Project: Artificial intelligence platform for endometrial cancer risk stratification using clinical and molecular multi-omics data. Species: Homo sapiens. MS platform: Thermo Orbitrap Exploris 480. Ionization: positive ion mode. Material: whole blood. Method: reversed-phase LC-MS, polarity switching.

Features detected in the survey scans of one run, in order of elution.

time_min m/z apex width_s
8.01 542.881 7.8e5 3
8.01 517.388 4.8e5 4
8.02 551.395 5.4e6 4
8.02 442.352 2.4e6 7
8.02 357.201 1.4e6 3
8.02 722.505 1.3e6 6
8.02 358.277 1.2e6 3
8.02 644.494 9.9e5 13
8.02 503.335 6.6e5 8
8.02 295.227 6.0e5 7
8.02 132.145 5.8e5 7
8.02 445.331 5.5e5 12
8.02 115.136 5.3e5 28
8.02 245.733 4.9e5 4
8.04 630.478 2.7e6 4
8.04 417.336 2.3e6 3
8.04 277.216 1.3e6 7
8.04 293.211 1.2e6 3
8.04 341.250 6.0e5 3
8.04 333.203 5.8e5 4
8.05 529.382 4.7e6 4
8.05 601.283 2.2e6 3
8.05 678.478 1.5e6 5
8.05 520.869 9.2e5 3
8.05 278.220 5.2e5 4
8.05 732.546 5.1e5 9
8.06 457.232 4.7e6 5
8.06 532.280 2.6e6 5
8.06 492.308 9.9e5 4
8.06 861.307 5.2e5 4
8.07 586.452 4.6e6 3
8.07 476.313 4.2e6 4
8.07 507.369 4.0e6 5
8.07 600.468 2.0e6 7
8.07 996.703 1.5e6 3
8.07 1009.623 1.5e6 3
8.07 675.299 1.3e6 3
8.07 445.294 1.2e6 3
8.07 73.076 1.2e6 32
8.07 585.342 8.1e5 4
8.07 264.273 5.5e5 16
8.07 119.120 4.9e5 39
8.08 987.641 6.0e6 5
8.08 531.248 3.8e6 4
8.08 606.295 2.8e6 4
8.08 1083.639 1.7e6 3
8.08 552.376 1.6e6 5
8.08 634.452 1.3e6 5
8.08 1133.652 1.3e6 3
8.08 250.257 1.0e6 11
8.08 269.209 9.1e5 2
8.08 412.342 7.7e5 3
8.09 485.356 4.6e6 3
8.09 952.678 2.9e6 3
8.09 550.329 2.7e6 4
8.09 556.442 2.3e6 7
8.09 626.393 1.6e6 3
8.09 782.569 1.3e6 14
8.09 498.855 1.2e6 3
8.09 398.326 1.0e6 6
8.09 786.601 9.6e5 3
8.10 101.107 1.1e6 13
8.10 299.062 1.0e6 3
8.10 131.118 8.4e5 81
8.11 125.000 1.6e6 11
8.11 590.426 1.3e6 5
8.11 477.317 1.0e6 6
8.11 103.095 9.8e5 35
8.12 502.329 4.8e6 3
8.12 558.296 3.8e6 3
8.12 534.316 3.7e6 3
8.12 463.343 3.4e6 4
8.12 483.248 3.4e6 4
8.12 908.651 3.1e6 4
8.12 186.185 2.4e6 3
8.12 1031.668 2.3e6 3
8.12 1035.639 2.1e6 4
8.12 147.157 1.1e6 60
8.13 145.134 1.2e6 20
8.14 864.624 4.8e6 3
8.14 498.400 4.8e6 5
8.14 441.330 3.6e6 3
8.14 1085.654 2.4e6 5
8.14 1055.668 1.9e6 3
8.16 602.392 6.0e6 3
8.16 661.455 5.7e6 3
8.16 385.274 4.7e6 4
8.16 1069.624 4.4e6 3
8.16 508.282 2.5e6 3
8.16 746.562 1.9e6 9
8.16 546.400 1.6e6 5
8.16 572.335 1.3e6 3
8.16 83.086 1.2e6 7
8.16 75.063 9.6e5 57
8.17 507.248 6.2e6 3
8.17 582.295 4.9e6 3
8.17 1109.656 3.3e6 2
8.17 117.102 1.1e6 85
8.17 117.139 1.0e6 56
8.17 103.087 7.7e5 30
8.18 468.389 2.7e6 9
8.18 419.316 2.1e6 4
8.18 103.125 9.3e5 19
8.19 454.374 4.3e6 4
8.19 454.329 3.0e6 3
8.19 702.535 2.8e6 9
8.19 473.345 1.4e6 10
8.20 118.186 2.5e6 3
8.20 424.363 1.6e6 11
8.21 579.396 2.3e6 7
8.21 130.123 1.5e6 9
8.22 115.743 4.2e6 3
8.22 264.269 3.3e6 6
8.22 130.086 3.1e6 5
8.22 258.110 2.1e6 5
8.22 623.440 2.0e6 3
8.23 1090.691 4.6e6 5
8.23 380.256 3.7e6 5
8.23 410.348 2.0e6 3
8.24 1021.626 6.2e6 3
8.24 919.674 5.9e6 3
8.24 737.501 2.1e6 3
8.24 703.539 1.5e6 7
8.24 265.272 1.4e6 3
8.25 483.248 6.1e6 9
8.25 361.274 4.3e6 9
8.25 484.281 2.7e6 3
8.27 524.275 5.7e6 3
8.27 658.509 5.2e6 6
8.27 671.494 1.4e6 3
8.27 363.310 1.2e6 3
8.27 341.268 1.1e6 3
8.27 438.298 9.5e5 3
8.28 385.292 1.1e6 3
8.28 407.337 5.9e5 5
8.29 997.625 3.4e6 4
8.29 263.270 2.9e6 66
8.29 480.345 2.6e6 4
8.29 1019.607 1.6e6 4
8.29 349.295 1.1e6 3
8.29 98.097 5.3e5 5
8.30 457.233 4.5e6 4
8.30 306.279 4.2e6 3
8.30 665.423 1.3e6 3
8.30 279.232 9.4e5 6
8.30 263.237 8.6e5 3
8.31 649.449 4.4e6 4
8.31 116.143 1.6e6 12
8.31 71.611 1.4e6 3
8.31 575.413 1.3e6 10
8.31 389.268 1.3e6 5
8.31 516.248 1.2e6 5
8.31 619.439 8.0e5 6
8.31 685.521 6.8e5 3
8.31 387.289 5.4e5 5
8.32 522.256 2.7e6 5
8.32 476.374 2.2e6 3
8.32 102.124 1.4e6 4
8.32 550.290 1.3e6 3
8.32 372.347 8.1e5 5
8.32 249.185 5.5e5 3
8.32 437.327 4.3e5 5
8.33 530.321 4.2e6 3
8.33 102.123 1.6e6 7
8.33 419.316 8.9e5 5
8.33 1027.670 7.1e5 4
8.34 382.440 4.2e6 9
8.34 583.441 2.9e6 3
8.34 89.116 2.8e6 79
8.34 484.320 2.8e6 3
8.34 485.324 1.7e6 4
8.34 621.397 1.4e6 4
8.34 445.331 1.4e6 5
8.34 346.009 1.3e6 5
8.34 440.330 9.4e5 3
8.34 427.322 8.1e5 4
8.34 808.584 7.4e5 5
8.34 277.216 7.1e5 5
8.34 217.105 4.9e5 3
8.36 135.084 3.6e6 43
8.36 463.342 1.4e6 9
8.36 367.284 1.2e6 5
8.36 509.404 1.1e6 7
8.36 100.076 4.6e5 3
8.37 1092.706 5.8e6 2
8.37 592.337 3.5e6 3
8.37 509.264 3.1e6 3
8.37 528.344 2.4e6 5
8.37 584.311 2.1e6 2
8.37 101.107 1.1e6 13
8.37 73.084 6.1e5 5
8.38 1063.668 2.2e6 4
8.38 531.386 1.7e6 8
8.38 200.164 7.9e5 12
8.39 90.091 5.9e6 42
8.39 539.415 4.8e6 4
8.39 93.037 2.3e6 80
8.39 921.688 2.2e6 4
8.39 487.360 2.2e6 8
8.39 159.157 1.9e6 20
